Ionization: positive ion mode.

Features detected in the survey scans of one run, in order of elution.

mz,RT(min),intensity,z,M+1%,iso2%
679.655,17.39,6.7e1,-,-,-
411.356,17.39,6.5e1,-,-,-
707.475,17.39,4.9e1,-,-,-
495.440,17.39,1.2e2,-,-,-
407.325,17.39,1.0e2,-,-,-
639.516,17.39,9.3e1,-,-,-
575.401,17.39,6.2e1,-,-,-
426.387,17.39,6.2e1,-,-,-
354.285,17.39,6.0e1,-,-,-
704.503,17.39,4.4e1,-,-,-
521.460,17.40,1.4e2,-,-,-
497.463,17.40,1.1e2,-,-,-
655.537,17.40,1.0e2,-,-,-
513.396,17.40,9.1e1,-,-,-
754.643,17.40,7.9e1,-,-,-
460.370,17.40,6.3e1,-,-,-
732.696,17.40,6.0e1,-,-,-
661.476,17.40,4.7e1,-,-,-
507.446,17.41,1.4e2,-,-,-
671.573,17.41,9.5e1,-,-,-
832.214,17.41,8.3e1,-,-,-
675.629,17.41,8.0e1,-,-,-
569.567,17.41,7.0e1,-,-,-
834.210,17.41,6.2e1,-,-,-
556.554,17.41,5.9e1,-,-,-
837.548,17.41,5.5e1,-,-,-
787.624,17.41,5.4e1,-,-,-
761.568,17.41,5.4e1,-,-,-
382.318,17.41,5.1e1,-,-,-
793.512,17.41,5.0e1,-,-,-
767.620,17.41,4.8e1,-,-,-
703.668,17.41,4.6e1,-,-,-
476.404,17.42,1.2e2,-,-,-
821.560,17.42,1.1e2,-,-,-
669.554,17.42,8.7e1,-,-,-
677.641,17.42,8.2e1,-,-,-
747.544,17.42,6.7e1,-,-,-
624.521,17.42,6.7e1,-,-,-
830.623,17.42,5.4e1,-,-,-
412.381,17.42,5.2e1,-,-,-
689.648,17.42,5.0e1,-,-,-
291.245,17.42,4.3e1,-,-,-
598.507,17.43,1.3e2,-,-,-
690.646,17.43,1.1e2,-,-,-
498.493,17.43,8.6e1,-,-,-
595.452,17.43,6.5e1,-,-,-
433.335,17.43,6.1e1,-,-,-
750.503,17.43,5.8e1,-,-,-
542.543,17.43,5.5e1,-,-,-
384.344,17.43,3.6e1,-,-,-
577.527,17.44,1.4e2,-,-,-
777.534,17.44,1.2e2,-,-,-
712.604,17.44,1.2e2,-,-,-
645.580,17.44,1.1e2,-,-,-
422.360,17.44,9.4e1,-,-,-
436.377,17.44,9.1e1,-,-,-
661.606,17.44,9.1e1,-,-,-
730.582,17.44,8.6e1,-,-,-
597.480,17.44,8.1e1,-,-,-
694.685,17.44,7.9e1,-,-,-
749.521,17.44,7.1e1,-,-,-
611.612,17.44,6.5e1,-,-,-
456.434,17.44,5.5e1,-,-,-
577.359,17.44,4.3e1,-,-,-
657.554,17.45,1.1e2,-,-,-
421.341,17.45,9.3e1,-,-,-
217.099,17.45,7.3e1,-,-,-
833.211,17.45,6.5e1,-,-,-
463.382,17.45,1.3e2,-,-,-
733.519,17.45,1.3e2,-,-,-
568.462,17.45,1.0e2,-,-,-
583.462,17.45,9.1e1,-,-,-
514.411,17.45,8.2e1,-,-,-
417.304,17.45,8.0e1,-,-,-
540.431,17.45,7.6e1,-,-,-
679.664,17.45,7.4e1,-,-,-
750.489,17.45,5.2e1,-,-,-
637.623,17.46,9.6e1,-,-,-
429.312,17.46,8.4e1,-,-,-
488.403,17.46,7.7e1,-,-,-
420.342,17.46,6.6e1,-,-,-
419.320,17.47,1.3e2,-,-,-
689.503,17.47,1.2e2,-,-,-
585.478,17.47,1.2e2,-,-,-
666.664,17.47,9.2e1,-,-,-
411.348,17.47,7.7e1,-,-,-
713.595,17.47,7.2e1,-,-,-
471.353,17.47,6.4e1,-,-,-
472.364,17.47,5.3e1,-,-,-
734.709,17.47,4.6e1,-,-,-
349.285,17.47,3.5e1,-,-,-
619.580,17.48,1.0e2,-,-,-
726.620,17.48,8.3e1,-,-,-
393.303,17.48,7.1e1,-,-,-
484.478,17.48,6.9e1,-,-,-
533.352,17.48,6.7e1,-,-,-
412.376,17.48,5.2e1,-,-,-
722.718,17.48,3.9e1,-,-,-
635.601,17.49,1.3e2,-,-,-
473.361,17.49,9.6e1,-,-,-
